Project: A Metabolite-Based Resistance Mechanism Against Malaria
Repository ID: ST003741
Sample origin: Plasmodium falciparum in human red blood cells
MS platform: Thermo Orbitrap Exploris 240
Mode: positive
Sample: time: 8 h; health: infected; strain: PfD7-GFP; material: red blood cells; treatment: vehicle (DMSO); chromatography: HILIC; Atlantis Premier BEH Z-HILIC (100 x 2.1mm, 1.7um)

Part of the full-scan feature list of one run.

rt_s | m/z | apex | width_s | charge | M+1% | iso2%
995 | 795.8402 | 2.5e5 | 6 | - | - | -
995 | 723.2871 | 2.1e5 | 20 | - | - | -
995 | 887.1134 | 2.1e5 | 7 | - | - | -
995 | 896.2912 | 2.0e5 | 13 | - | - | -
995 | 688.6835 | 1.7e5 | 11 | - | - | -
995 | 801.5233 | 1.4e5 | 5 | - | - | -
996 | 799.8912 | 5.9e5 | 4 | - | - | -
996 | 840.7216 | 5.8e5 | 8 | - | - | -
996 | 796.2111 | 4.4e5 | 4 | - | - | -
996 | 805.5809 | 2.6e5 | 11 | - | - | -
996 | 839.2210 | 2.6e5 | 6 | 3 | 118 | -
996 | 793.9444 | 2.3e5 | 18 | - | - | -
996 | 887.5263 | 1.9e5 | 5 | - | - | -
996 | 845.8842 | 1.8e5 | 9 | - | - | -
996 | 888.8799 | 1.4e5 | 8 | - | - | -
997 | 887.9969 | 4.1e5 | 22 | - | - | -
997 | 759.2006 | 3.8e5 | 33 | - | - | -
997 | 858.2818 | 3.0e5 | 16 | - | - | -
997 | 799.0519 | 2.8e5 | 5 | - | - | -
997 | 850.1676 | 2.7e5 | 8 | - | - | -
997 | 795.0004 | 2.3e5 | 14 | - | - | -
997 | 759.1513 | 1.8e5 | 5 | - | - | -
998 | 889.7629 | 4.3e5 | 16 | - | - | -
998 | 802.4721 | 2.5e5 | 5 | - | - | -
998 | 847.8286 | 1.8e5 | 15 | 3 | 145 | -
999 | 797.9468 | 4.4e5 | 20 | - | - | -
999 | 757.6523 | 4.3e5 | 6 | 2 | 110 | -
999 | 837.3865 | 2.2e5 | 24 | - | - | -
999 | 852.6084 | 2.1e5 | 7 | - | - | -
1000 | 843.9989 | 5.8e5 | 10 | - | - | -
1000 | 850.4464 | 4.1e5 | 20 | - | - | -
1000 | 891.2935 | 3.8e5 | 12 | - | - | -
1000 | 760.6985 | 3.5e5 | 6 | - | - | -
1000 | 891.7042 | 3.3e5 | 24 | - | - | -
1000 | 756.6000 | 3.0e5 | 8 | - | - | -
1000 | 760.6495 | 2.9e5 | 14 | - | - | -
1000 | 844.1623 | 2.8e5 | 7 | - | - | -
1000 | 846.1623 | 2.7e5 | 18 | - | - | -
1000 | 839.3316 | 2.5e5 | 7 | - | - | -
1000 | 851.6135 | 2.1e5 | 5 | - | - | -
1000 | 894.7614 | 2.1e5 | 22 | - | - | -
1000 | 846.0457 | 2.1e5 | 6 | - | - | -
1000 | 897.7039 | 1.9e5 | 9 | - | - | -
1000 | 795.3125 | 1.7e5 | 9 | - | - | -
1000 | 850.5568 | 1.6e5 | 18 | - | - | -
1001 | 758.2998 | 5.5e5 | 17 | - | - | -
1001 | 758.5003 | 5.4e5 | 9 | - | - | -
1001 | 893.2329 | 5.2e5 | 18 | - | - | -
1001 | 893.4675 | 4.9e5 | 12 | - | - | -
1001 | 842.8877 | 4.9e5 | 21 | - | - | -
1001 | 799.6307 | 4.8e5 | 11 | - | - | -
1001 | 805.4203 | 4.7e5 | 10 | - | - | -
1001 | 758.4002 | 4.5e5 | 17 | - | - | -
1001 | 796.5258 | 4.0e5 | 8 | - | - | -
1001 | 794.6825 | 3.7e5 | 7 | - | - | -
1001 | 850.3360 | 3.7e5 | 21 | - | - | -
1001 | 799.7866 | 3.5e5 | 7 | - | - | -
1001 | 799.6825 | 3.5e5 | 10 | - | - | -
1001 | 800.7352 | 3.3e5 | 11 | - | - | -
1001 | 796.4736 | 3.3e5 | 16 | - | - | -
1001 | 845.3819 | 3.2e5 | 7 | - | - | -
1001 | 798.7355 | 3.0e5 | 9 | - | - | -
1001 | 893.6451 | 2.9e5 | 17 | - | - | -
1001 | 894.7032 | 2.9e5 | 13 | - | - | -
1001 | 801.4190 | 2.8e5 | 11 | - | - | -
1001 | 803.2080 | 2.7e5 | 7 | - | - | -
1001 | 756.5513 | 2.7e5 | 12 | - | - | -
1001 | 898.8182 | 2.5e5 | 8 | - | - | -
1001 | 887.2325 | 2.5e5 | 19 | - | - | -
1001 | 801.8915 | 2.2e5 | 7 | - | - | -
1001 | 794.5239 | 2.0e5 | 18 | - | - | -
1001 | 887.3501 | 2.0e5 | 18 | - | - | -
1001 | 803.4188 | 2.0e5 | 10 | - | - | -
1001 | 801.2084 | 1.9e5 | 10 | - | - | -
1001 | 853.2707 | 1.9e5 | 6 | - | - | -
1001 | 837.4411 | 1.8e5 | 28 | - | - | -
1001 | 859.6688 | 1.6e5 | 14 | - | - | -
1001 | 128.0191 | 5.8e5 | 12 | - | - | -
1001 | 758.3496 | 5.5e5 | 12 | - | - | -
1001 | 798.5789 | 4.4e5 | 10 | - | - | -
1001 | 800.6822 | 4.4e5 | 14 | - | - | -
1001 | 797.8934 | 4.0e5 | 6 | - | - | -
1001 | 845.2750 | 4.0e5 | 9 | - | - | -
1001 | 800.6299 | 4.0e5 | 17 | - | - | -
1001 | 758.2497 | 4.0e5 | 17 | - | - | -
1001 | 794.8407 | 3.5e5 | 23 | - | - | -
1001 | 846.3300 | 3.4e5 | 7 | - | - | -
1001 | 799.7357 | 3.3e5 | 17 | - | - | -
1001 | 805.5286 | 3.1e5 | 9 | - | - | -
1001 | 794.6299 | 3.0e5 | 6 | - | - | -
1001 | 847.7172 | 3.0e5 | 6 | - | - | -
1001 | 804.4173 | 2.6e5 | 5 | - | - | -
1001 | 845.3298 | 1.9e5 | 19 | - | - | -
1001 | 800.9459 | 1.8e5 | 9 | - | - | -
1001 | 848.6058 | 1.7e5 | 6 | - | - | -
1002 | 843.9432 | 6.2e5 | 6 | - | - | -
1002 | 893.3500 | 5.7e5 | 9 | 1 | 45 | -
1002 | 241.9993 | 4.7e5 | 8 | - | - | -
1002 | 889.9395 | 4.6e5 | 15 | - | - | -
1002 | 893.5263 | 4.6e5 | 9 | - | - | -
1002 | 894.5844 | 3.9e5 | 12 | - | - | -
1002 | 846.4390 | 3.8e5 | 5 | - | - | -
1002 | 892.5293 | 3.7e5 | 5 | - | - | -
1002 | 228.1954 | 3.7e5 | 174 | - | - | -
1002 | 889.4075 | 3.1e5 | 12 | - | - | -
1002 | 800.7874 | 2.9e5 | 15 | - | - | -
1002 | 894.6441 | 2.8e5 | 10 | - | - | -
1002 | 898.0547 | 2.8e5 | 11 | - | - | -
1002 | 847.5506 | 2.8e5 | 7 | - | - | -
1002 | 846.2179 | 2.8e5 | 20 | - | - | -
1002 | 845.2189 | 2.7e5 | 10 | 3 | 99 | -
1002 | 779.6999 | 2.5e5 | 40 | - | - | -
1002 | 94.0449 | 2.4e5 | 8 | - | - | -
1002 | 806.5738 | 2.2e5 | 17 | - | - | -
1002 | 804.1560 | 2.1e5 | 6 | - | - | -
1002 | 848.6628 | 2.0e5 | 13 | - | - | -
1002 | 848.8299 | 1.9e5 | 15 | - | - | -
1002 | 890.1166 | 1.9e5 | 26 | - | - | -
1002 | 898.5210 | 1.5e5 | 7 | - | - | -
1002 | 123.0401 | 1.4e5 | 7 | - | - | -
1002 | 291.9762 | 1.4e5 | 9 | - | - | -
1003 | 759.5510 | 5.8e5 | 22 | 1 | 35 | -
1003 | 223.9887 | 5.6e5 | 10 | - | - | -
1003 | 799.5780 | 5.4e5 | 15 | 1 | 64 | -
1003 | 844.9969 | 5.3e5 | 9 | - | - | -
1003 | 844.8301 | 3.9e5 | 19 | 3 | 85 | -
1003 | 849.0517 | 3.6e5 | 14 | 2 | 79 | -
1003 | 851.5580 | 3.5e5 | 8 | - | - | -
1003 | 846.3854 | 3.1e5 | 14 | - | - | -
1003 | 839.7764 | 2.9e5 | 11 | - | - | -
1003 | 887.9397 | 2.9e5 | 12 | - | - | -
1003 | 801.7341 | 2.8e5 | 13 | - | - | -
1003 | 848.8859 | 2.3e5 | 13 | 1 | 77 | -
1003 | 896.8196 | 2.1e5 | 45 | - | - | -
1003 | 801.9969 | 2.1e5 | 9 | - | - | -
1003 | 846.5522 | 2.1e5 | 19 | - | - | -
1003 | 309.9741 | 2.0e5 | 7 | - | - | -
1003 | 803.1021 | 1.7e5 | 8 | - | - | -
1003 | 850.8294 | 1.6e5 | 7 | - | - | -
1004 | 844.9411 | 6.1e5 | 10 | - | - | -
1004 | 845.0523 | 5.8e5 | 12 | - | - | -
1004 | 759.7006 | 4.7e5 | 13 | - | - | -
1004 | 893.5847 | 4.0e5 | 16 | - | - | -
1004 | 803.4678 | 3.5e5 | 7 | - | - | -
1004 | 843.3869 | 3.3e5 | 33 | - | - | -
1004 | 893.7017 | 3.0e5 | 16 | - | - | -
1004 | 337.9690 | 2.8e5 | 9 | - | - | -
1004 | 848.9413 | 2.8e5 | 11 | - | - | -
1004 | 847.3294 | 2.6e5 | 14 | 3 | 103 | -
1004 | 802.9456 | 2.5e5 | 6 | - | - | -
1004 | 192.0615 | 2.4e5 | 8 | - | - | -
1004 | 423.9544 | 1.9e5 | 5 | - | - | -
1004 | 887.8792 | 1.9e5 | 21 | - | - | -
1004 | 146.0297 | 1.8e5 | 7 | - | - | -
1004 | 794.4185 | 1.6e5 | 7 | - | - | -
1004 | 225.9863 | 1.5e5 | 4 | - | - | -
1004 | 804.3628 | 1.4e5 | 6 | - | - | -
1005 | 842.1661 | 5.0e5 | 19 | 1 | 55 | -
1005 | 844.7754 | 4.5e5 | 7 | 3 | 81 | -
1005 | 841.9444 | 3.8e5 | 11 | - | - | -
1005 | 847.3832 | 3.4e5 | 8 | - | - | -
1005 | 797.7376 | 3.3e5 | 29 | - | - | -
1005 | 842.9992 | 3.3e5 | 15 | - | - | -
1005 | 839.3851 | 2.9e5 | 10 | - | - | -
1005 | 848.2156 | 2.8e5 | 6 | - | - | -
1005 | 805.6871 | 2.7e5 | 18 | - | - | -
1005 | 857.6706 | 2.7e5 | 8 | - | - | -
1005 | 722.3337 | 2.3e5 | 9 | - | - | -
1005 | 895.9940 | 2.3e5 | 10 | - | - | -
1005 | 798.7901 | 1.9e5 | 12 | - | - | -
1006 | 844.0540 | 6.0e5 | 4 | - | - | -
1006 | 892.4105 | 4.7e5 | 18 | - | - | -
1006 | 277.1580 | 3.7e5 | 9 | - | - | -
1006 | 800.5250 | 3.4e5 | 17 | - | - | -
1006 | 798.6313 | 3.1e5 | 17 | - | - | -
1006 | 890.0574 | 3.0e5 | 12 | - | - | -
1006 | 891.4098 | 2.6e5 | 12 | - | - | -
1006 | 760.5993 | 2.3e5 | 9 | - | - | -
1006 | 794.1026 | 2.3e5 | 38 | - | - | -
1006 | 885.6344 | 2.2e5 | 11 | - | - | -
1006 | 798.8940 | 1.9e5 | 11 | - | - | -
1006 | 723.2389 | 1.7e5 | 7 | - | - | -
1007 | 844.6636 | 3.7e5 | 13 | - | - | -
1007 | 805.6337 | 3.0e5 | 26 | - | - | -
1007 | 797.6842 | 3.0e5 | 8 | - | - | -
1007 | 793.9980 | 2.8e5 | 4 | - | - | -
1007 | 801.6816 | 2.7e5 | 16 | - | - | -
1007 | 889.1163 | 2.4e5 | 11 | - | - | -
1007 | 895.5828 | 2.2e5 | 24 | - | - | -
1007 | 888.7620 | 1.3e5 | 6 | - | - | -
1008 | 797.9994 | 5.9e5 | 7 | - | - | -
1008 | 759.5014 | 5.7e5 | 7 | - | - | -
1008 | 888.2337 | 3.4e5 | 8 | - | - | -
1008 | 894.5259 | 3.4e5 | 12 | - | - | -
1008 | 887.3495 | 3.1e5 | 5 | - | - | -
1008 | 893.7613 | 2.9e5 | 14 | - | - | -
1008 | 837.3308 | 2.4e5 | 7 | - | - | -
1008 | 845.6066 | 2.3e5 | 10 | 2 | 149 | -
1008 | 837.4974 | 2.2e5 | 6 | - | - | -
1008 | 801.5750 | 1.9e5 | 6 | - | - | -
1008 | 843.1083 | 1.6e5 | 15 | - | - | -
1009 | 891.7634 | 5.2e5 | 7 | - | - | -
1009 | 759.3013 | 4.4e5 | 41 | - | - | -
1009 | 758.6012 | 3.9e5 | 11 | - | - | -
1009 | 800.4721 | 3.3e5 | 20 | - | - | -
1009 | 758.2007 | 3.3e5 | 6 | - | - | -
1009 | 850.1067 | 2.9e5 | 6 | - | - | -
1009 | 799.8403 | 2.6e5 | 20 | - | - | -
1009 | 885.4651 | 2.3e5 | 9 | - | - | -
1009 | 894.3487 | 2.3e5 | 11 | - | - | -
1009 | 800.8406 | 2.2e5 | 6 | - | - | -
1009 | 845.4947 | 2.1e5 | 10 | - | - | -
1009 | 839.6092 | 2.1e5 | 18 | - | - | -
1009 | 803.3113 | 2.0e5 | 7 | - | - | -
1010 | 858.2818 | 4.8e5 | 6 | - | - | -
1010 | 894.4673 | 3.8e5 | 8 | 1 | 40 | -
1010 | 896.4078 | 2.7e5 | 18 | - | - | -
1010 | 858.5051 | 2.6e5 | 8 | - | - | -
1010 | 894.1144 | 2.3e5 | 6 | - | - | -
1010 | 837.9416 | 2.0e5 | 20 | - | - | -
1010 | 801.2590 | 1.8e5 | 9 | - | - | -
1010 | 888.4681 | 1.7e5 | 17 | - | - | -
1010 | 839.8312 | 1.6e5 | 15 | - | - | -
1011 | 846.8848 | 3.3e5 | 12 | - | - | -
1011 | 850.2802 | 3.1e5 | 14 | - | - | -
1011 | 721.0967 | 2.6e5 | 5 | - | - | -
1011 | 795.3154 | 2.0e5 | 9 | - | - | -
1011 | 839.3300 | 2.0e5 | 9 | 3 | 85 | -
1011 | 722.5248 | 1.8e5 | 7 | - | - | -
1011 | 895.2283 | 1.5e5 | 8 | - | - | -
1012 | 889.5873 | 3.2e5 | 8 | - | - | -
1012 | 721.4788 | 2.8e5 | 11 | - | - | -
1012 | 805.5820 | 2.4e5 | 30 | - | - | -
1012 | 838.5530 | 2.2e5 | 16 | - | - | -
1012 | 756.3497 | 2.0e5 | 5 | - | - | -
1012 | 800.1557 | 1.9e5 | 5 | - | - | -
1012 | 801.4154 | 1.7e5 | 6 | - | - | -
1012 | 795.6828 | 1.6e5 | 8 | - | - | -
1012 | 794.4737 | 1.4e5 | 6 | - | - | -
1013 | 796.1584 | 4.8e5 | 14 | - | - | -
1013 | 839.4980 | 2.8e5 | 17 | - | - | -
1013 | 839.1094 | 2.5e5 | 12 | - | - | -
1013 | 795.6312 | 1.5e5 | 17 | - | - | -
1014 | 800.3148 | 3.0e5 | 10 | - | - | -
1014 | 847.9393 | 2.2e5 | 14 | - | - | -
1014 | 759.7501 | 2.0e5 | 7 | - | - | -
1014 | 839.7223 | 1.8e5 | 6 | 3 | 110 | -
1014 | 813.1624 | 1.5e5 | 8 | - | - | -
1014 | 795.5259 | 2.1e5 | 18 | - | - | -
1014 | 846.6078 | 1.9e5 | 13 | - | - | -
1014 | 887.8786 | 1.8e5 | 6 | - | - | -
1014 | 721.6226 | 9.7e4 | 6 | - | - | -
1015 | 887.4673 | 2.6e5 | 14 | - | - | -
1015 | 756.4501 | 2.5e5 | 18 | - | - | -
1015 | 721.0491 | 1.8e5 | 14 | - | - | -
1015 | 796.5259 | 1.7e5 | 6 | - | - | -
1015 | 896.7606 | 1.6e5 | 8 | - | - | -
1015 | 837.3852 | 1.4e5 | 15 | - | - | -
1015 | 887.7643 | 1.4e5 | 9 | - | - | -
1015 | 845.9381 | 1.3e5 | 6 | - | - | -
1016 | 846.9963 | 2.2e5 | 11 | - | - | -
1016 | 793.8929 | 2.1e5 | 11 | - | - | -
1016 | 756.5997 | 2.0e5 | 5 | - | - | -
1016 | 757.7511 | 2.0e5 | 6 | - | - | -
1016 | 793.9453 | 1.9e5 | 30 | - | - | -
1016 | 805.4208 | 1.8e5 | 7 | - | - | -
1016 | 795.4714 | 1.4e5 | 8 | - | - | -
1016 | 760.0484 | 1.3e5 | 10 | - | - | -
1017 | 721.2398 | 6.1e5 | 4 | - | - | -
1017 | 723.2401 | 2.0e5 | 11 | - | - | -
1017 | 779.8821 | 1.4e5 | 15 | - | - | -
1017 | 839.9997 | 1.4e5 | 4 | - | - | -
1017 | 158.9610 | 9.1e4 | 7 | - | - | -
1018 | 857.6694 | 2.2e5 | 6 | - | - | -
1018 | 838.2751 | 2.1e5 | 14 | - | - | -
1018 | 802.1543 | 1.8e5 | 22 | - | - | -
1018 | 801.1530 | 1.8e5 | 6 | - | - | -
1018 | 793.8393 | 1.6e5 | 8 | - | - | -
1018 | 837.5519 | 1.1e5 | 6 | - | - | -
1019 | 802.2076 | 2.2e5 | 25 | - | - | -
1019 | 888.7033 | 1.8e5 | 10 | - | - | -
1019 | 838.3866 | 1.7e5 | 17 | - | - | -
1019 | 839.8879 | 1.6e5 | 15 | - | - | -
1019 | 886.3494 | 1.6e5 | 8 | - | - | -
1019 | 837.8310 | 1.5e5 | 19 | - | - | -
1019 | 895.4059 | 1.3e5 | 8 | - | - | -
1020 | 721.4311 | 4.7e5 | 6 | - | - | -
1020 | 794.6831 | 4.1e5 | 11 | - | - | -
1020 | 846.8292 | 3.0e5 | 18 | - | - | -
1020 | 894.0535 | 2.9e5 | 29 | - | - | -
1020 | 797.7900 | 2.8e5 | 6 | - | - | -
1020 | 857.2673 | 2.6e5 | 30 | - | - | -
1020 | 850.2241 | 2.6e5 | 33 | - | - | -
1020 | 798.6839 | 2.0e5 | 8 | - | - | -
1020 | 892.8792 | 2.0e5 | 8 | - | - | -
1020 | 813.2675 | 1.8e5 | 11 | - | - | -
1020 | 760.4988 | 1.5e5 | 6 | - | - | -
1020 | 98.9679 | 1.0e5 | 14 | - | - | -
1021 | 844.4406 | 5.2e5 | 12 | - | - | -
1021 | 847.1621 | 1.6e5 | 14 | - | - | -
1021 | 804.4704 | 1.5e5 | 9 | - | - | -
1021 | 839.9434 | 1.5e5 | 18 | - | - | -
1021 | 858.1131 | 1.5e5 | 9 | - | - | -
1021 | 793.3661 | 1.5e5 | 20 | - | - | -
1022 | 846.9406 | 3.3e5 | 11 | - | - | -
1022 | 813.1089 | 1.8e5 | 13 | - | - | -
1022 | 845.8835 | 1.8e5 | 6 | - | - | -
1022 | 858.0602 | 1.4e5 | 7 | - | - | -
1023 | 757.6516 | 3.3e5 | 32 | - | - | -
1023 | 847.3285 | 2.5e5 | 9 | 2 | 58 | -
1023 | 857.1669 | 1.9e5 | 10 | - | - | -
1023 | 887.2914 | 1.8e5 | 17 | - | - | -
1023 | 888.9983 | 1.8e5 | 16 | - | - | -
1023 | 802.4697 | 1.8e5 | 12 | - | - | -
1023 | 845.4952 | 1.2e5 | 6 | - | - | -
1023 | 804.5226 | 1.0e5 | 13 | - | - | -
1023 | 98.9744 | 9.2e4 | 5 | - | - | -
1024 | 723.2870 | 3.8e5 | 9 | - | - | -
1024 | 844.2185 | 3.5e5 | 5 | - | - | -
1024 | 794.8932 | 3.4e5 | 21 | - | - | -
1024 | 756.9503 | 2.4e5 | 21 | - | - | -
1024 | 801.3125 | 1.6e5 | 9 | - | - | -
1024 | 887.8801 | 1.6e5 | 6 | - | - | -
1024 | 837.0528 | 1.2e5 | 12 | - | - | -
1025 | 841.8337 | 4.0e5 | 7 | - | - | -
1025 | 891.3526 | 2.5e5 | 14 | - | - | -
1025 | 896.3456 | 2.3e5 | 4 | - | - | -
1025 | 846.7178 | 2.3e5 | 28 | - | - | -
1025 | 758.4505 | 1.9e5 | 5 | - | - | -
1025 | 225.1264 | 1.3e5 | 41 | - | - | -
1025 | 894.4072 | 3.0e5 | 4 | - | - | -
1025 | 800.1553 | 3.0e5 | 3 | - | - | -
1025 | 759.6517 | 2.9e5 | 20 | - | - | -
1025 | 888.4081 | 2.6e5 | 9 | - | - | -
1025 | 723.3354 | 2.5e5 | 28 | - | - | -
1025 | 843.2752 | 2.4e5 | 23 | - | - | -
1025 | 839.7761 | 2.2e5 | 5 | - | - | -
1025 | 847.4403 | 1.7e5 | 9 | - | - | -
1026 | 840.6661 | 3.6e5 | 35 | - | - | -
1026 | 799.0515 | 3.5e5 | 14 | - | - | -
1026 | 838.0524 | 3.4e5 | 4 | - | - | -
1026 | 838.1089 | 3.3e5 | 22 | - | - | -
1026 | 794.6304 | 3.2e5 | 6 | - | - | -
1026 | 889.5268 | 2.7e5 | 16 | - | - | -
1026 | 850.1685 | 2.4e5 | 16 | - | - | -
1026 | 887.1739 | 2.2e5 | 34 | - | - | -
1026 | 756.7493 | 1.9e5 | 7 | - | - | -
1026 | 795.1043 | 1.8e5 | 21 | - | - | -
1026 | 755.1486 | 1.4e5 | 5 | - | - | -
1026 | 840.0534 | 1.3e5 | 10 | - | - | -
1026 | 888.4661 | 1.3e5 | 5 | - | - | -
1026 | 151.0962 | 1.2e5 | 24 | - | - | -
1027 | 841.9977 | 2.8e5 | 6 | - | - | -
1027 | 837.2736 | 1.6e5 | 16 | 2 | 67 | -
1028 | 759.4013 | 5.5e5 | 13 | - | - | -
1028 | 800.2073 | 4.7e5 | 11 | - | - | -
1028 | 844.3290 | 3.4e5 | 27 | - | - | -
1028 | 799.8924 | 3.0e5 | 9 | - | - | -
1028 | 850.3369 | 2.9e5 | 27 | - | - | -
1028 | 858.4485 | 2.0e5 | 28 | - | - | -
1028 | 794.4191 | 1.8e5 | 5 | - | - | -
1028 | 892.6447 | 1.8e5 | 5 | - | - | -
1028 | 887.5853 | 1.4e5 | 6 | - | - | -
1028 | 757.8528 | 1.4e5 | 7 | - | - | -
1029 | 844.5518 | 4.8e5 | 16 | - | - | -
1029 | 844.3847 | 4.2e5 | 5 | - | - | -
1029 | 799.9445 | 4.1e5 | 7 | - | - | -
1029 | 796.2102 | 3.6e5 | 17 | - | - | -
1029 | 839.1647 | 2.8e5 | 11 | 3 | 125 | -
1029 | 843.0536 | 2.7e5 | 4 | - | - | -
1029 | 896.4077 | 2.4e5 | 19 | - | - | -
1029 | 797.7367 | 2.4e5 | 34 | - | - | -
1029 | 839.6101 | 2.3e5 | 17 | - | - | -
1029 | 847.1058 | 2.0e5 | 16 | - | - | -
1029 | 813.2671 | 1.9e5 | 12 | - | - | -
1029 | 890.2921 | 1.8e5 | 6 | - | - | -
1029 | 88.5679 | 1.7e5 | 38 | - | - | -
1029 | 88.5621 | 1.6e5 | 32 | - | - | -
1029 | 889.2911 | 1.6e5 | 6 | - | - | -
1029 | 723.1447 | 1.5e5 | 21 | - | - | -
1029 | 896.8771 | 1.5e5 | 6 | - | - | -
1029 | 88.5797 | 1.4e5 | 29 | - | - | -
1029 | 795.6816 | 1.3e5 | 6 | - | - | -
1029 | 895.4056 | 1.2e5 | 9 | - | - | -
1029 | 757.9514 | 1.1e5 | 7 | - | - | -
1030 | 797.6326 | 3.3e5 | 28 | 1 | 45 | -
1030 | 799.7355 | 3.0e5 | 8 | - | - | -
1030 | 795.5778 | 2.2e5 | 27 | - | - | -
1030 | 813.1089 | 2.1e5 | 6 | - | - | -
1030 | 795.3674 | 2.1e5 | 8 | - | - | -
1030 | 779.7912 | 2.0e5 | 24 | - | - | -
1030 | 889.0576 | 2.0e5 | 25 | - | - | -
1030 | 93.4883 | 1.9e5 | 43 | - | - | -
1030 | 842.9984 | 1.8e5 | 21 | - | - | -
1030 | 840.7770 | 1.8e5 | 18 | - | - | -
1030 | 688.5016 | 1.6e5 | 10 | - | - | -
1030 | 794.5766 | 1.6e5 | 6 | - | - | -
1030 | 848.2730 | 1.5e5 | 12 | - | - | -
1030 | 758.0508 | 1.5e5 | 6 | - | - | -
1030 | 896.9365 | 1.4e5 | 13 | - | - | -
